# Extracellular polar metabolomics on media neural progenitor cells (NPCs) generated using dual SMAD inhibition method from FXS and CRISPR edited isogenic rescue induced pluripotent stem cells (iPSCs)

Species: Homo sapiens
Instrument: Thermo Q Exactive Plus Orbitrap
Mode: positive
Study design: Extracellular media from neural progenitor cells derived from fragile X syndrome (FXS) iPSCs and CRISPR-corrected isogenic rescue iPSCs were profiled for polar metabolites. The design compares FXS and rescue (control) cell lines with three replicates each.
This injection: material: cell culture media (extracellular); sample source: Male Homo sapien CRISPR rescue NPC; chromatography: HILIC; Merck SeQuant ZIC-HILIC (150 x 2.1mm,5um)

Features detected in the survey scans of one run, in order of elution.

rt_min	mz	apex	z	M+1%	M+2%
4.80	215.102	1.4e5	-	-	-
4.80	197.092	1.2e5	-	-	-
4.80	164.118	1.2e5	-	-	-
4.80	421.137	1.2e5	-	-	-
4.80	223.107	1.2e5	-	-	-
4.80	278.117	9.8e4	-	-	-
4.80	163.111	9.1e4	-	-	-
4.80	248.077	6.7e4	-	-	-
4.82	350.120	4.3e5	-	-	-
4.82	207.113	2.8e5	-	-	-
4.82	244.063	2.8e5	-	-	-
4.82	369.111	2.5e5	-	-	-
4.82	148.076	1.7e5	-	-	-
4.82	93.070	1.6e5	-	-	-
4.82	195.088	1.4e5	-	-	-
4.82	180.088	1.4e5	-	-	-
4.82	269.100	8.9e4	-	-	-
4.84	121.078	3.5e5	-	-	-
4.84	167.083	3.5e5	-	-	-
4.84	117.102	3.3e5	-	-	-
4.84	192.102	2.8e5	-	-	-
4.84	102.047	2.3e5	-	-	-
4.84	188.068	2.0e5	-	-	-
4.84	121.065	1.8e5	-	-	-
4.84	518.213	1.4e5	1	38	-
4.84	193.094	1.2e5	-	-	-
4.84	313.175	1.1e5	-	-	-
4.84	316.189	1.0e5	-	-	-
4.84	317.139	1.0e5	-	-	-
4.84	147.055	6.1e4	-	-	-
4.87	181.097	2.7e5	-	-	-
4.87	122.096	2.1e5	-	-	-
4.87	120.093	2.0e5	-	-	-
4.87	166.065	1.9e5	-	-	-
4.87	166.105	1.7e5	-	-	-
4.87	212.106	1.6e5	-	-	-
4.87	152.082	1.5e5	-	-	-
4.87	220.040	1.5e5	-	-	-
4.87	333.168	1.4e5	-	-	-
4.87	182.129	1.3e5	-	-	-
4.87	261.121	1.2e5	-	-	-
4.87	105.074	1.1e5	-	-	-
4.87	236.072	1.0e5	-	-	-
4.87	270.108	1.0e5	-	-	-
4.87	128.107	1.0e5	-	-	-
4.87	208.133	8.3e4	-	-	-
4.87	191.186	8.3e4	-	-	-
4.87	130.106	8.0e4	-	-	-
4.89	105.070	4.8e5	-	-	-
4.89	150.077	4.5e5	-	-	-
4.89	277.114	4.4e5	-	-	-
4.89	232.040	3.7e5	-	-	-
4.89	274.107	2.7e5	-	-	-
4.89	230.117	2.6e5	-	-	-
4.89	252.048	2.2e5	-	-	-
4.89	179.118	1.7e5	-	-	-
4.89	180.113	1.3e5	-	-	-
4.89	546.487	1.2e5	-	-	-
4.89	325.190	1.2e5	-	-	-
4.89	160.062	1.1e5	-	-	-
4.89	138.091	9.9e4	-	-	-
4.89	216.084	9.5e4	-	-	-
4.89	71.061	8.8e4	-	-	-
4.89	196.108	7.9e4	-	-	-
4.89	281.201	7.0e4	-	-	-
4.89	161.071	6.7e4	-	-	-
4.92	316.136	5.0e5	-	-	-
4.92	235.080	1.5e5	-	-	-
4.92	225.123	8.5e4	-	-	-
4.92	156.149	8.2e4	-	-	-
4.92	213.094	8.1e4	-	-	-
4.92	89.071	7.1e4	-	-	-
4.94	73.085	1.3e5	-	-	-
4.94	258.133	1.1e5	-	-	-
4.94	265.121	1.0e5	-	-	-
4.94	150.091	7.4e4	-	-	-
4.94	177.095	7.3e4	-	-	-
4.94	255.242	7.0e4	-	-	-
4.96	85.076	3.0e5	-	-	-
4.96	265.111	9.1e4	-	-	-
4.96	137.107	7.7e4	-	-	-
4.96	355.367	7.1e4	-	-	-
4.96	175.107	6.5e4	-	-	-
4.96	135.092	6.3e4	-	-	-
4.99	118.082	1.6e5	-	-	-
4.99	275.103	9.4e4	-	-	-
4.99	178.086	8.6e4	-	-	-
4.99	209.149	6.6e4	-	-	-
5.01	253.121	5.2e5	1	13	-
5.01	214.143	1.7e5	-	-	-
5.01	163.086	1.3e5	-	-	-
5.01	189.113	1.1e5	-	-	-
5.01	169.133	9.8e4	-	-	-
5.01	206.129	7.2e4	-	-	-
5.01	629.313	5.3e4	-	-	-
5.04	156.113	1.6e5	-	-	-
5.04	303.123	6.9e4	-	-	-
5.04	198.112	6.0e4	-	-	-
5.06	139.018	3.0e5	-	-	-
5.06	195.105	1.7e5	-	-	-
5.06	137.051	8.8e4	-	-	-
5.06	405.199	7.5e4	-	-	-
5.06	179.154	5.9e4	-	-	-
5.08	146.081	4.0e5	-	-	-
5.08	182.103	3.2e5	-	-	-
5.08	139.086	3.1e5	-	-	-
5.08	110.060	2.5e5	-	-	-
5.08	162.112	2.3e5	-	-	-
5.08	138.043	2.3e5	-	-	-
5.08	151.086	2.0e5	-	-	-
5.08	123.092	1.7e5	-	-	-
5.08	87.044	7.8e4	-	-	-
5.08	170.096	7.7e4	-	-	-
5.08	72.045	7.5e4	-	-	-
5.08	177.138	6.8e4	-	-	-
5.11	175.001	4.6e5	-	-	-
5.11	143.081	3.2e5	-	-	-
5.11	109.076	2.9e5	-	-	-
5.11	97.992	2.0e5	-	-	-
5.11	250.079	1.9e5	-	-	-
5.11	98.097	1.7e5	-	-	-
5.11	178.072	1.3e5	-	-	-
5.11	191.081	1.2e5	-	-	-
5.11	179.092	8.3e4	-	-	-
5.11	122.077	6.2e4	-	-	-
5.11	198.149	5.1e4	-	-	-
5.13	114.103	2.5e5	-	-	-
5.13	84.081	2.3e5	-	-	-
5.13	178.133	1.6e5	-	-	-
5.13	128.953	1.3e5	-	-	-
5.13	119.049	7.6e4	-	-	-
5.15	89.108	3.7e5	-	-	-
5.15	96.081	3.4e5	-	-	-
5.15	128.118	2.1e5	-	-	-
5.15	266.053	1.2e5	-	-	-
5.15	200.175	1.1e5	-	-	-
5.15	149.128	1.1e5	-	-	-
5.15	119.118	1.1e5	-	-	-
5.15	161.128	9.1e4	-	-	-
5.15	328.196	7.3e4	-	-	-
5.18	118.083	1.2e5	-	-	-
5.18	228.097	1.2e5	-	-	-
5.18	176.118	8.2e4	-	-	-
5.18	293.170	7.9e4	-	-	-
5.18	147.092	6.4e4	-	-	-
5.20	102.092	2.9e5	-	-	-
5.20	120.102	2.0e5	-	-	-
5.20	187.108	1.9e5	-	-	-
5.20	212.139	1.2e5	-	-	-
5.20	193.154	1.1e5	-	-	-
5.23	195.113	2.5e5	-	-	-
5.23	142.097	2.1e5	-	-	-
5.23	146.165	1.6e5	-	-	-
5.23	118.091	1.5e5	-	-	-
5.23	170.129	1.5e5	-	-	-
5.23	255.155	1.5e5	-	-	-
5.23	182.084	1.4e5	-	-	-
5.23	159.076	1.2e5	-	-	-
5.23	252.101	8.8e4	-	-	-
5.23	186.076	8.5e4	-	-	-
5.23	206.103	7.1e4	-	-	-
5.23	118.134	6.5e4	-	-	-
5.25	100.112	5.2e5	-	-	-
5.25	253.085	3.5e5	-	-	-
5.25	154.134	3.5e5	-	-	-
5.25	169.097	3.2e5	-	-	-
5.25	176.066	3.0e5	-	-	-
5.25	213.123	3.0e5	-	-	-
5.25	208.144	2.8e5	-	-	-
5.25	165.102	2.3e5	-	-	-
5.25	144.113	2.0e5	-	-	-
5.25	199.107	1.7e5	-	-	-
5.25	198.123	1.6e5	-	-	-
5.25	231.134	1.6e5	-	-	-
5.25	339.373	1.6e5	-	-	-
5.25	184.181	1.5e5	-	-	-
5.25	177.102	1.4e5	-	-	-
5.25	268.140	1.1e5	-	-	-
5.25	133.076	1.1e5	-	-	-
5.25	255.046	1.1e5	-	-	-
5.25	261.120	9.6e4	-	-	-
5.25	112.076	9.4e4	-	-	-
5.25	247.106	8.6e4	-	-	-
5.25	239.248	8.3e4	-	-	-
5.25	184.144	8.3e4	-	-	-
5.25	335.110	7.7e4	-	-	-
5.25	142.134	7.4e4	-	-	-
5.25	175.086	7.3e4	-	-	-
5.25	215.139	6.7e4	-	-	-
5.25	117.139	6.4e4	-	-	-
5.27	130.123	4.3e5	-	-	-
5.27	75.100	3.2e5	-	-	-
5.27	190.107	3.2e5	-	-	-
5.27	152.118	3.1e5	-	-	-
5.27	158.129	3.0e5	-	-	-
5.27	153.102	2.7e5	-	-	-
5.27	201.123	2.6e5	-	-	-
5.27	210.196	2.3e5	-	-	-
5.27	197.128	2.1e5	-	-	-
5.27	217.118	2.1e5	-	-	-
5.27	200.164	2.1e5	-	-	-
5.27	162.102	2.0e5	-	-	-
5.27	126.066	2.0e5	-	-	-
5.27	154.086	1.7e5	-	-	-
5.27	252.144	1.5e5	-	-	-
5.27	193.133	1.4e5	-	-	-
5.27	194.129	1.3e5	-	-	-
5.27	144.138	1.2e5	-	-	-
5.27	208.108	1.2e5	-	-	-
5.27	210.123	1.1e5	-	-	-
5.27	121.076	1.1e5	-	-	-
5.27	151.061	1.1e5	-	-	-
5.27	208.133	1.0e5	-	-	-
5.27	227.103	9.6e4	-	-	-
5.27	164.082	8.9e4	-	-	-
5.27	116.143	8.6e4	-	-	-
5.27	187.144	8.5e4	-	-	-
5.27	126.077	8.5e4	-	-	-
5.27	196.108	8.2e4	-	-	-
5.30	173.128	4.1e5	-	-	-
5.30	283.069	3.7e5	-	-	-
5.30	141.138	2.4e5	-	-	-
5.30	210.079	2.0e5	-	-	-
5.30	114.128	9.6e4	-	-	-
5.30	236.124	8.7e4	-	-	-
5.30	193.108	6.8e4	-	-	-
5.32	196.133	2.7e5	-	-	-
5.32	221.092	2.4e5	-	-	-
5.32	125.107	2.1e5	-	-	-
5.32	167.154	1.8e5	-	-	-
5.32	472.175	1.8e5	-	-	-
5.32	312.110	1.8e5	-	-	-
5.32	302.114	1.6e5	-	-	-
5.32	192.113	1.4e5	-	-	-
5.32	87.094	1.3e5	-	-	-
5.32	280.121	1.3e5	-	-	-
5.32	180.102	1.3e5	-	-	-
5.34	203.175	4.6e5	-	-	-
5.34	252.048	2.5e5	-	-	-
5.34	209.092	1.9e5	-	-	-
5.34	129.139	1.9e5	-	-	-
5.34	139.106	1.5e5	-	-	-
5.34	119.083	1.1e5	-	-	-
5.37	416.373	1.6e5	-	-	-
5.37	112.095	1.1e5	-	-	-
5.37	213.094	9.9e4	-	-	-
5.39	168.076	4.4e5	-	-	-
5.39	396.227	2.2e5	-	-	-
5.42	99.091	4.1e5	-	-	-
5.46	263.083	4.7e5	-	-	-
5.46	157.133	3.9e5	-	-	-
5.56	237.318	4.4e5	-	-	-
5.56	105.933	3.6e5	-	-	-
5.63	74.060	4.6e5	-	-	-
5.63	79.589	4.2e5	-	-	-
5.67	81.976	5.3e5	-	-	-
5.72	70.066	3.1e5	-	-	-
5.79	195.080	2.5e5	-	-	-
5.81	118.065	3.0e5	-	-	-
5.81	302.114	2.5e5	-	-	-
5.81	119.083	1.8e5	-	-	-
5.81	151.058	1.6e5	-	-	-
5.84	146.060	4.2e5	-	-	-
5.84	159.091	3.2e5	-	-	-
5.84	204.123	3.0e5	-	-	-
5.84	607.238	2.1e5	-	-	-
5.84	81.919	1.6e5	-	-	-
5.86	262.128	4.3e5	-	-	-
5.86	131.162	3.8e5	-	-	-
5.86	235.074	3.7e5	-	-	-
5.86	409.211	2.8e5	-	-	-
5.86	396.227	2.4e5	-	-	-
5.86	775.238	2.1e5	-	-	-
5.86	132.081	2.0e5	-	-	-
5.88	734.275	3.6e5	-	-	-
5.88	615.226	3.3e5	-	-	-
5.88	342.169	3.1e5	-	-	-
5.88	533.124	2.9e5	-	-	-
5.88	451.196	2.6e5	-	-	-
5.88	144.081	2.5e5	-	-	-
5.88	317.083	1.3e5	-	-	-
5.91	180.999	4.3e5	-	-	-
5.91	754.256	2.9e5	-	-	-
5.91	166.086	2.5e5	-	-	-
5.91	108.978	1.9e5	-	-	-
5.91	81.920	1.9e5	-	-	-
5.91	372.318	1.4e5	-	-	-
5.91	124.040	1.1e5	-	-	-
5.91	168.065	1.0e5	-	-	-
5.93	299.043	4.6e5	-	-	-
5.93	315.017	4.0e5	-	-	-
5.93	382.211	3.7e5	-	-	-
5.93	157.133	3.6e5	-	-	-
5.93	759.266	3.4e5	1	36	-
5.93	369.216	3.1e5	-	-	-
5.93	537.142	2.2e5	-	-	-
5.93	437.126	1.1e5	-	-	-
5.96	710.274	3.1e5	1	32	-
5.96	534.123	1.0e5	-	-	-
5.98	263.083	4.2e5	-	-	-
5.98	182.165	1.7e5	-	-	-
5.98	118.082	1.7e5	-	-	-
5.98	121.040	9.9e4	-	-	-
6.00	173.128	3.0e5	-	-	-
6.00	183.092	2.8e5	-	-	-
6.00	374.160	2.5e5	-	-	-
6.00	233.035	1.1e5	-	-	-
6.00	112.112	8.6e4	-	-	-
6.00	72.045	6.9e4	-	-	-
6.03	472.175	3.6e5	-	-	-
6.03	169.097	2.7e5	-	-	-
6.03	150.077	2.5e5	-	-	-
6.03	169.076	1.6e5	-	-	-
6.03	149.128	1.6e5	-	-	-
6.03	184.108	1.3e5	-	-	-
6.03	251.069	1.0e5	-	-	-
6.03	543.150	8.4e4	-	-	-
6.03	114.078	6.4e4	-	-	-
6.05	244.092	1.6e5	-	-	-
6.05	168.149	1.1e5	-	-	-
6.05	232.118	9.7e4	-	-	-
6.05	781.247	7.3e4	-	-	-
6.05	171.076	6.9e4	-	-	-
6.07	138.055	2.0e5	-	-	-
6.07	223.107	1.1e5	-	-	-
6.07	210.133	7.2e4	-	-	-
6.07	302.102	6.9e4	-	-	-
6.10	318.079	1.0e5	-	-	-
6.10	266.074	1.0e5	-	-	-
6.10	252.191	6.0e4	-	-	-
6.12	283.069	4.8e5	-	-	-
6.12	99.056	1.8e5	-	-	-
6.12	112.095	8.9e4	-	-	-
6.12	191.139	8.2e4	-	-	-
6.12	87.056	8.0e4	-	-	-
6.12	164.128	7.9e4	-	-	-
6.12	188.139	6.3e4	-	-	-
6.12	355.368	6.2e4	-	-	-
6.12	133.133	5.8e4	-	-	-
6.15	206.024	4.8e5	-	-	-
6.15	186.123	4.4e5	-	-	-
6.15	98.072	4.1e5	-	-	-
6.15	73.077	3.7e5	-	-	-
6.15	175.144	1.7e5	-	-	-
6.15	494.157	6.5e4	-	-	-
6.15	106.099	6.2e4	-	-	-
6.15	236.073	6.0e4	-	-	-
6.17	282.119	2.4e5	-	-	-
6.17	165.113	1.9e5	-	-	-
6.17	159.076	1.1e5	-	-	-
6.17	283.175	1.1e5	-	-	-
6.17	175.108	8.7e4	-	-	-
6.17	111.044	8.0e4	-	-	-
6.17	141.051	7.8e4	-	-	-
6.17	213.159	7.6e4	-	-	-
6.17	255.243	6.2e4	-	-	-
6.19	162.112	4.4e5	-	-	-
6.19	339.373	2.0e5	-	-	-
6.19	236.035	9.8e4	-	-	-
6.19	178.072	6.5e4	-	-	-
6.19	88.079	6.3e4	-	-	-
6.19	150.091	6.3e4	-	-	-
6.19	183.149	6.1e4	-	-	-
6.19	321.131	5.3e4	-	-	-
6.22	114.091	4.7e5	-	-	-
6.22	150.077	3.1e5	-	-	-
6.22	162.076	8.7e4	-	-	-
6.24	155.118	3.2e5	-	-	-
6.24	141.066	2.5e5	-	-	-
6.24	137.071	2.4e5	-	-	-
6.24	126.074	2.1e5	-	-	-
6.24	232.040	1.7e5	-	-	-
6.24	128.953	1.6e5	-	-	-
6.24	199.086	1.3e5	-	-	-
6.24	236.149	1.2e5	-	-	-
6.24	138.066	1.2e5	-	-	-
6.24	144.138	1.1e5	-	-	-
6.24	190.050	8.5e4	-	-	-
6.24	149.082	6.7e4	-	-	-
6.24	365.156	6.5e4	-	-	-
6.24	160.181	6.3e4	-	-	-
6.24	188.176	6.0e4	-	-	-
6.27	166.107	2.6e5	-	-	-
6.27	190.012	1.1e5	-	-	-
6.27	147.076	9.6e4	-	-	-
6.27	119.060	7.8e4	-	-	-
6.27	108.045	6.7e4	-	-	-
6.27	204.179	5.1e4	-	-	-
6.29	146.980	3.8e5	-	-	-
6.29	98.097	2.3e5	-	-	-
6.29	190.097	1.1e5	-	-	-
6.29	164.082	8.6e4	-	-	-
6.29	112.039	7.4e4	-	-	-
6.29	220.133	7.3e4	-	-	-
6.29	202.155	6.1e4	-	-	-
6.29	143.039	5.7e4	-	-	-
6.31	168.077	7.6e4	-	-	-
6.31	122.077	5.7e4	-	-	-
6.34	178.107	1.4e5	-	-	-
6.34	277.199	1.3e5	-	-	-
